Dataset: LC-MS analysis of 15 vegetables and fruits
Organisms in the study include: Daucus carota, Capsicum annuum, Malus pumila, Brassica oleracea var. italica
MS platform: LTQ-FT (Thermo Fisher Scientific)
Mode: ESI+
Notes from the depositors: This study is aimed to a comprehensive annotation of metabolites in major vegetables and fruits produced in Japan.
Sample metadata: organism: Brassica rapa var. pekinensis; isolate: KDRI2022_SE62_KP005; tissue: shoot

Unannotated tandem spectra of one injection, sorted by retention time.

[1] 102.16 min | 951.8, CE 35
#M/Z | RA
431.1 | 102
697.6 | 68
935.8 | 1000

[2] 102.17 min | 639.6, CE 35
#M/Z | RA
282.1 | 669
283.2 | 814
335.5 | 417
373.2 | 470
390.3 | 302
391.2 | 404
592.2 | 345
595.0 | 296
595.8 | 730
623.4 | 1000

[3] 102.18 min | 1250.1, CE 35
#M/Z | RA
497.5 | 101
743.5 | 100
777.0 | 131
807.3 | 237
981.8 | 334
995.7 | 1000
1121.3 | 124
1231.6 | 124
1233.7 | 901
1234.3 | 121

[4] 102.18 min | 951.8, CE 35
#M/Z | RA
431.1 | 129
432.2 | 67
448.0 | 61
674.3 | 97
697.6 | 62
701.4 | 81
720.6 | 65
870.8 | 73
935.6 | 275
936.8 | 1000

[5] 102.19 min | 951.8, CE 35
#M/Z | RA
425.1 | 189
432.3 | 165
448.9 | 154
623.9 | 124
703.8 | 137
749.5 | 145
805.1 | 142
921.1 | 138
937.0 | 522
937.8 | 1000

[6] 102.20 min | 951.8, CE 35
#M/Z | RA
385.3 | 123
425.2 | 86
431.0 | 324
432.2 | 159
435.1 | 108
588.1 | 98
702.2 | 104
935.9 | 228
937.2 | 695
938.0 | 1000

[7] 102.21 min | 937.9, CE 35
#M/Z | RA
417.1 | 1000
431.1 | 427
435.1 | 325
543.4 | 158
587.5 | 136
682.2 | 119
685.7 | 136
749.6 | 141
763.4 | 165
891.9 | 117

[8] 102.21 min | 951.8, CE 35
#M/Z | RA
431.3 | 113
637.3 | 50
731.2 | 43
933.7 | 89
935.2 | 109
935.9 | 1000

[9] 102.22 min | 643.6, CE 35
#M/Z | RA
255.1 | 213
270.3 | 214
585.5 | 243
587.5 | 364
595.5 | 199
599.4 | 291
601.3 | 218
609.6 | 441
627.2 | 1000
628.1 | 469

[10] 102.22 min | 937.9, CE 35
#M/Z | RA
417.2 | 1000
418.1 | 355
431.0 | 291
433.3 | 235
644.0 | 194
645.4 | 135
683.2 | 109
686.6 | 195
894.8 | 123
919.8 | 114

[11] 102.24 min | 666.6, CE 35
#M/Z | RA
507.5 | 406
520.4 | 348
584.1 | 333
585.6 | 604
617.5 | 750
630.5 | 481
634.4 | 449
635.5 | 836
648.0 | 975
648.8 | 1000

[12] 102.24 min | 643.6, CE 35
#M/Z | RA
295.3 | 132
335.0 | 163
377.2 | 124
557.2 | 115
578.9 | 183
599.6 | 133
610.6 | 121
614.4 | 117
627.4 | 1000
628.2 | 185

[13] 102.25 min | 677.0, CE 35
#M/Z | RA
616.6 | 342
627.0 | 209
630.3 | 242
631.8 | 198
640.3 | 242
641.5 | 459
645.3 | 286
657.8 | 399
658.5 | 1000
659.4 | 688

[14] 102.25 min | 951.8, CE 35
#M/Z | RA
433.2 | 169
495.2 | 98
523.7 | 166
699.4 | 134
786.3 | 91
851.2 | 93
893.6 | 106
919.3 | 99
936.4 | 169
937.7 | 1000

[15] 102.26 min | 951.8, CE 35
#M/Z | RA
351.1 | 59
419.3 | 56
431.0 | 159
433.0 | 70
684.5 | 62
701.8 | 82
878.5 | 57
934.5 | 67
935.7 | 299
936.7 | 1000

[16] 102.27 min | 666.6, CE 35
#M/Z | RA
494.5 | 193
497.5 | 193
554.3 | 146
603.4 | 190
617.5 | 330
630.7 | 253
634.4 | 241
635.7 | 272
648.3 | 1000
649.6 | 324

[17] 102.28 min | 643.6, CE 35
#M/Z | RA
207.1 | 192
327.2 | 189
335.5 | 966
336.4 | 301
371.0 | 243
373.5 | 176
583.1 | 175
611.6 | 221
625.4 | 1000
626.3 | 271

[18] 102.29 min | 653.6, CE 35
#M/Z | RA
201.1 | 209
333.2 | 196
356.2 | 205
383.2 | 1000
384.3 | 460
401.1 | 370
612.2 | 336
623.3 | 503
636.4 | 786
637.4 | 313

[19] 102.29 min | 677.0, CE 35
#M/Z | RA
409.3 | 165
533.4 | 152
573.1 | 144
588.3 | 153
617.4 | 368
630.1 | 322
640.7 | 166
644.4 | 317
658.5 | 1000
659.7 | 395

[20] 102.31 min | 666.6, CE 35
#M/Z | RA
311.2 | 147
460.5 | 138
602.9 | 112
609.7 | 115
610.6 | 167
617.3 | 371
620.6 | 99
634.5 | 310
648.2 | 1000
649.5 | 419

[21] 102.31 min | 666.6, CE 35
#M/Z | RA
389.2 | 146
411.2 | 90
579.4 | 87
600.5 | 195
617.8 | 280
620.7 | 72
621.3 | 74
636.7 | 85
649.4 | 1000
650.6 | 204

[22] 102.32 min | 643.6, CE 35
#M/Z | RA
301.2 | 259
335.4 | 636
336.4 | 291
513.3 | 174
583.3 | 182
597.6 | 301
599.4 | 202
611.2 | 219
625.4 | 1000
626.5 | 176

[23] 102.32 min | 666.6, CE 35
#M/Z | RA
389.3 | 413
435.3 | 343
561.5 | 402
589.3 | 405
601.4 | 530
618.9 | 353
622.5 | 827
633.2 | 634
650.0 | 1000
651.2 | 870

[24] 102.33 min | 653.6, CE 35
#M/Z | RA
215.1 | 197
333.3 | 187
355.3 | 179
369.3 | 304
383.3 | 1000
384.3 | 262
389.3 | 211
401.1 | 281
605.3 | 250
636.6 | 713

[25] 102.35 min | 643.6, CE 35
#M/Z | RA
301.3 | 199
327.1 | 167
335.3 | 668
336.3 | 185
585.8 | 181
597.3 | 166
599.3 | 235
611.3 | 232
625.5 | 1000
626.3 | 190

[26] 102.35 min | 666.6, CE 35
#M/Z | RA
310.3 | 382
371.5 | 302
435.1 | 206
581.5 | 209
601.0 | 388
615.3 | 217
619.4 | 1000
622.6 | 386
637.1 | 984
650.4 | 992

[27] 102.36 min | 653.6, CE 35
#M/Z | RA
201.0 | 360
215.0 | 196
341.2 | 231
369.1 | 246
383.3 | 1000
384.4 | 577
389.3 | 281
400.6 | 229
401.2 | 256
636.5 | 348

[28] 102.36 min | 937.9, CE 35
#M/Z | RA
417.3 | 720
431.1 | 388
435.3 | 99
458.4 | 119
527.2 | 94
625.4 | 1000
701.5 | 86
863.6 | 217
919.3 | 112
938.1 | 123

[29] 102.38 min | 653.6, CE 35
#M/Z | RA
201.0 | 168
333.2 | 99
341.3 | 160
355.3 | 113
369.3 | 129
371.3 | 129
383.3 | 1000
389.3 | 220
401.0 | 308
635.3 | 787

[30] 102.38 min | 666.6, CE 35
#M/Z | RA
388.0 | 228
406.8 | 148
408.0 | 178
601.3 | 299
605.4 | 540
611.4 | 150
619.4 | 436
622.7 | 187
650.6 | 1000
651.4 | 185

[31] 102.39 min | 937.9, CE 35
#M/Z | RA
417.2 | 1000
418.2 | 228
429.0 | 295
430.6 | 313
431.7 | 341
435.2 | 512
625.5 | 687
626.5 | 769
644.0 | 386
685.7 | 257

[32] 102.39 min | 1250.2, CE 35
#M/Z | RA
729.4 | 66
743.4 | 237
981.7 | 336
995.6 | 733
996.7 | 149
1013.4 | 93
1035.8 | 69
1233.2 | 163
1233.9 | 1000
1235.0 | 116

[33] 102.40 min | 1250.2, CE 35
#M/Z | RA
729.3 | 191
743.4 | 168
745.4 | 88
831.8 | 68
945.3 | 57
981.5 | 265
982.1 | 73
995.6 | 216
997.4 | 200
1233.8 | 1000

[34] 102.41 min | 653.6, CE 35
#M/Z | RA
200.9 | 205
215.1 | 201
341.3 | 175
355.3 | 231
369.1 | 161
383.3 | 1000
389.3 | 186
401.2 | 354
634.9 | 426
635.6 | 675

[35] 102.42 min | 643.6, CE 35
#M/Z | RA
327.2 | 216
335.4 | 435
336.4 | 437
337.6 | 239
577.0 | 288
600.3 | 384
601.5 | 302
608.9 | 253
626.6 | 1000
627.6 | 234

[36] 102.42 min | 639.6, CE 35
#M/Z | RA
282.2 | 1000
371.3 | 276
372.3 | 194
389.2 | 266
594.7 | 826
597.3 | 199
611.6 | 265
612.6 | 232
621.5 | 324
622.4 | 816

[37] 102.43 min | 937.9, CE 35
#M/Z | RA
417.1 | 1000
418.0 | 275
429.1 | 160
431.3 | 424
625.4 | 416
626.6 | 388
642.9 | 255
878.5 | 195
893.8 | 143
910.6 | 132

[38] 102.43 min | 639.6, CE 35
#M/Z | RA
282.2 | 579
283.3 | 587
335.4 | 247
390.5 | 248
391.7 | 221
567.3 | 274
595.5 | 836
613.1 | 331
622.8 | 746
623.5 | 1000

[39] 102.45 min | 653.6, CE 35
#M/Z | RA
201.1 | 276
214.9 | 142
229.1 | 110
355.2 | 143
369.4 | 155
383.3 | 1000
389.3 | 216
401.2 | 387
634.9 | 619
635.6 | 609

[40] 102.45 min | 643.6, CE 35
#M/Z | RA
327.3 | 229
336.3 | 413
568.0 | 235
580.5 | 173
595.3 | 236
600.2 | 754
612.0 | 253
612.6 | 364
626.3 | 1000
627.3 | 658

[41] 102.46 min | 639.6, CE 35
#M/Z | RA
282.2 | 999
371.2 | 321
389.3 | 420
390.2 | 451
594.6 | 869
597.4 | 239
611.4 | 245
612.5 | 408
621.5 | 320
622.5 | 1000

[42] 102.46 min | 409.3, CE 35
#M/Z | RA
289.3 | 75
317.2 | 1000
335.3 | 126
373.3 | 46
391.3 | 237

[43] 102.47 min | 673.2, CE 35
#M/Z | RA
311.0 | 189
337.1 | 186
359.5 | 181
597.7 | 177
599.5 | 206
626.6 | 195
637.6 | 194
641.1 | 321
654.4 | 910
655.4 | 1000

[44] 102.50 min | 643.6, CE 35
#M/Z | RA
335.3 | 185
453.4 | 182
547.5 | 228
569.0 | 445
586.8 | 392
595.1 | 361
600.4 | 937
612.2 | 245
626.3 | 1000
627.4 | 237

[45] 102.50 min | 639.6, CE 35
#M/Z | RA
205.0 | 102
369.3 | 179
371.3 | 218
388.7 | 139
389.3 | 474
406.9 | 234
596.2 | 155
607.3 | 147
611.6 | 440
621.4 | 1000

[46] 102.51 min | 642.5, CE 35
#M/Z | RA
282.3 | 635
335.4 | 905
371.1 | 500
373.1 | 445
389.2 | 388
391.1 | 421
575.4 | 391
596.5 | 792
623.4 | 907
624.4 | 1000

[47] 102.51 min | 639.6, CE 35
#M/Z | RA
282.2 | 920
371.5 | 270
372.4 | 187
389.2 | 479
390.2 | 212
590.9 | 173
594.6 | 786
612.6 | 170
621.3 | 394
622.3 | 1000

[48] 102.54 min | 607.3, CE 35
#M/Z | RA
487.3 | 46
519.3 | 159
547.3 | 1000
548.3 | 154
561.3 | 41
575.3 | 47
579.3 | 907
580.4 | 173
589.3 | 69

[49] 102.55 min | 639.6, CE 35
#M/Z | RA
369.1 | 246
371.2 | 254
387.1 | 140
389.2 | 589
406.9 | 213
596.4 | 202
597.3 | 123
607.2 | 134
611.6 | 394
621.5 | 1000

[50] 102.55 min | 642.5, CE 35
#M/Z | RA
282.4 | 349
335.4 | 445
370.9 | 386
391.2 | 777
575.3 | 334
595.9 | 317
596.7 | 280
613.2 | 481
623.6 | 479
624.6 | 1000

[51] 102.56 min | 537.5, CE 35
#M/Z | RA
281.3 | 1000
282.3 | 302
299.3 | 229
519.4 | 63

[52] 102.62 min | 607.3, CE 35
#M/Z | RA
519.3 | 167
547.3 | 1000
548.3 | 153
575.4 | 42
579.3 | 938
580.3 | 192
589.3 | 65

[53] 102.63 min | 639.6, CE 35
#M/Z | RA
189.1 | 80
369.0 | 207
371.3 | 268
387.2 | 137
389.3 | 459
407.1 | 84
596.3 | 181
607.3 | 127
611.5 | 523
621.3 | 1000

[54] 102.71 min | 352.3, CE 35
#M/Z | RA
317.2 | 79
335.2 | 1000

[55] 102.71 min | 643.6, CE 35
#M/Z | RA
301.2 | 632
327.2 | 413
334.8 | 434
335.5 | 472
336.5 | 399
569.4 | 267
572.7 | 322
583.4 | 263
585.1 | 328
625.4 | 1000

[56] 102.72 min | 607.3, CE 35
#M/Z | RA
487.3 | 49
519.3 | 149
547.3 | 1000
548.4 | 198
575.2 | 47
579.3 | 944
580.3 | 181
589.3 | 71

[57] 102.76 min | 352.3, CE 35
#M/Z | RA
317.3 | 76
335.2 | 1000

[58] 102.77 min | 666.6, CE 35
#M/Z | RA
335.3 | 61
389.4 | 79
417.4 | 73
461.1 | 57
524.7 | 57
600.4 | 69
618.4 | 125
648.6 | 765
649.6 | 1000
650.6 | 71

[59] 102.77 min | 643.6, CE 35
#M/Z | RA
301.2 | 1000
335.3 | 749
336.3 | 407
408.7 | 343
572.8 | 882
580.7 | 381
583.2 | 318
593.6 | 324
597.6 | 813
625.5 | 915

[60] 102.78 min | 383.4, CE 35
#M/Z | RA
184.8 | 169
312.2 | 172
321.3 | 148
323.5 | 94
327.0 | 341
337.2 | 122
347.3 | 180
352.3 | 819
365.3 | 1000
366.3 | 148
